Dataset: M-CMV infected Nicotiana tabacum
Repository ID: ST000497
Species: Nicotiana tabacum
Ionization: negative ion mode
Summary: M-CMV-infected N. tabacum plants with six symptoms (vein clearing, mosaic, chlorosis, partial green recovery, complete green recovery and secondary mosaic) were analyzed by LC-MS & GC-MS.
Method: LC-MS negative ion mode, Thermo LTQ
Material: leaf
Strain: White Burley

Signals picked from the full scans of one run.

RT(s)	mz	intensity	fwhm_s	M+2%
262	415.0	4.7e2	6	-
262	368.2	1.2e3	3	-
262	372.3	1.0e3	7	-
262	334.6	8.8e2	7	-
262	820.5	7.1e2	2	-
262	717.2	6.8e2	6	-
262	554.4	6.1e2	4	-
262	418.5	5.2e2	3	-
262	439.4	5.0e2	9	-
262	662.4	4.7e2	15	-
263	761.4	9.4e2	2	-
263	389.0	7.3e2	8	-
263	507.1	6.0e2	7	-
263	444.5	6.0e2	3	-
263	817.5	4.8e2	5	-
263	399.2	1.5e3	3	-
263	681.4	1.5e3	2	-
263	435.0	1.3e3	4	-
263	367.2	1.3e3	3	-
263	448.8	1.2e3	2	-
263	392.1	9.3e2	2	-
263	579.3	9.3e2	3	-
263	731.2	6.8e2	4	-
263	361.2	5.8e2	11	-
263	366.2	5.5e2	4	-
263	685.1	5.4e2	4	-
263	473.3	5.3e2	6	-
264	846.5	9.4e2	2	-
264	341.2	9.3e2	4	-
264	340.6	6.8e2	3	-
264	497.2	5.3e2	2	-
264	905.6	4.9e2	4	-
264	521.5	1.3e3	4	-
264	402.4	8.2e2	4	-
264	886.3	8.0e2	3	-
264	282.3	7.0e2	15	-
264	620.7	5.7e2	3	-
264	495.3	4.9e2	11	-
265	847.3	3.3e3	2	18
265	671.5	3.2e3	2	-
